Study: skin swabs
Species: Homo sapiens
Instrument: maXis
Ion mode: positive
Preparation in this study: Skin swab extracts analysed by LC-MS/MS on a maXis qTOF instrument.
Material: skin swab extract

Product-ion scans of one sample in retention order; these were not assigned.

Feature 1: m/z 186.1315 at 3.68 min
126.1010 (191), 141.9540 (61), 144.1040 (238), 145.0811 (236), 145.1061 (583), 147.0454 (117), 163.1095 (427), 163.9419 (320), 163.9680 (107), 164.1034 (107), 173.1175 (180), 181.1210 (159), 182.1283 (264), 186.1342 (999)

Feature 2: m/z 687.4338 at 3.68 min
89.0621 (113), 111.0750 (75), 117.0853 (82), 131.0711 (139), 133.0844 (596), 134.0874 (80), 144.0855 (106), 177.1097 (599), 199.1244 (87), 210.1129 (96), 221.1377 (144), 317.7013 (76), 443.2128 (96), 530.3177 (83), 554.2966 (78), 604.8790 (84), 630.2957 (84), 678.9077 (174), 679.4249 (278), 680.4347 (80), 685.8453 (76), 687.4308 (999)

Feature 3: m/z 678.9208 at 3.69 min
89.0616 (800), 133.0861 (999), 134.0889 (396), 175.0990 (399), 177.1117 (558), 193.0509 (318), 194.1379 (261), 221.1346 (296), 235.1313 (291), 243.1476 (390), 281.0997 (280), 310.1507 (234), 353.2160 (248), 373.1904 (245), 397.2383 (388), 438.0081 (269), 634.4165 (269), 662.8794 (237), 670.8996 (272), 675.3571 (256), 677.3617 (323), 678.9173 (571)

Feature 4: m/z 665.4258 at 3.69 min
87.0798 (102), 89.0625 (157), 103.0404 (103), 115.0754 (111), 133.0878 (358), 177.1163 (143), 207.1152 (94), 221.1402 (156), 235.1229 (177), 265.1907 (90), 281.1017 (137), 295.1714 (125), 369.1452 (194), 370.1718 (113), 439.1033 (99), 540.0109 (99), 553.8513 (92), 622.0248 (999), 623.0410 (104), 647.4327 (97), 651.3100 (95), 663.9093 (147)

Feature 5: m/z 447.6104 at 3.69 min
87.0403 (137), 89.0614 (561), 103.0757 (128), 111.0729 (125), 117.0890 (162), 124.0818 (125), 133.0862 (999), 134.0879 (98), 154.0974 (90), 155.0974 (102), 159.0450 (124), 168.1065 (204), 175.0910 (139), 177.1123 (839), 199.1254 (361), 221.1386 (248), 230.0543 (94), 239.1216 (92), 265.1617 (101), 296.1556 (105), 309.1941 (106), 315.0985 (92)

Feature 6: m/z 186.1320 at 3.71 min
117.9857 (164), 142.9876 (87), 143.0922 (134), 145.1067 (104), 145.9298 (65), 145.9533 (117), 151.1152 (120), 163.1157 (999), 167.1049 (57), 168.1183 (132), 181.1277 (122), 181.9627 (210), 186.1324 (521)

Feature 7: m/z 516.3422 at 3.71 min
87.0462 (999), 103.0390 (206), 117.0567 (272), 124.0741 (407), 129.0554 (263), 204.1233 (332), 243.1071 (275), 255.1187 (260), 263.1467 (203), 281.0952 (317), 313.1606 (332), 332.0182 (266), 352.8949 (200), 378.9893 (344), 385.1606 (224), 431.2190 (236), 439.2492 (209), 441.2812 (251), 496.5857 (266), 499.3091 (404), 500.3277 (221), 516.3368 (784)

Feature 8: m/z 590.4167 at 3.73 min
103.0789 (66), 129.0956 (65), 131.1043 (66), 133.0861 (63), 173.9833 (68), 191.0987 (88), 205.1449 (194), 235.1466 (97), 337.2002 (77), 347.1846 (73), 387.1866 (85), 410.2392 (65), 515.3527 (107), 547.1800 (83), 561.9639 (96), 573.4145 (99), 574.3774 (152), 575.2833 (76), 586.8239 (64), 587.4074 (118), 588.3998 (128), 590.4102 (999)

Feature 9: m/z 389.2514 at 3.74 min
133.0849 (267), 149.0201 (117), 181.1259 (69), 188.1010 (109), 191.0902 (89), 193.0453 (183), 205.2017 (66), 232.1769 (81), 266.7652 (92), 282.1306 (83), 283.2461 (73), 305.2027 (84), 334.1888 (75), 335.2222 (91), 337.1950 (91), 344.1715 (70), 347.1569 (88), 361.0050 (73), 369.2172 (63), 371.1891 (66), 387.1739 (83), 389.2504 (999)

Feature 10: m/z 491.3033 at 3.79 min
89.0601 (923), 91.0529 (195), 133.0867 (999), 146.0968 (290), 147.0645 (391), 155.1021 (197), 177.1108 (498), 193.0384 (204), 221.1337 (221), 228.1004 (259), 228.1295 (259), 229.1294 (278), 230.0596 (221), 239.1186 (209), 248.1504 (195), 250.1416 (275), 293.1653 (242), 313.0995 (171), 353.2388 (211), 355.1797 (197), 397.2416 (209), 399.1926 (206)

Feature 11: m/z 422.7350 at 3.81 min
89.0589 (246), 133.0875 (502), 147.1161 (203), 177.1103 (454), 193.0547 (999), 221.0815 (208), 223.1529 (203), 226.0872 (215), 237.0760 (432), 240.0983 (251), 254.1411 (241), 265.1840 (188), 272.2261 (234), 317.1390 (191), 321.1251 (241), 321.1933 (179), 349.2074 (181), 353.2512 (188), 377.1978 (282), 387.1631 (188), 394.1925 (217), 397.0728 (193)

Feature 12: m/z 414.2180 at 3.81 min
90.0619 (288), 91.0593 (239), 111.0711 (343), 127.0739 (244), 133.0901 (431), 134.0937 (365), 152.0261 (244), 157.0431 (283), 191.1102 (661), 193.0503 (999), 221.1304 (272), 237.0801 (483), 237.1201 (340), 240.1146 (299), 261.1778 (239), 265.1152 (241), 270.1168 (263), 319.1559 (255), 333.1707 (574), 345.1477 (269), 373.2017 (346), 412.0977 (244)
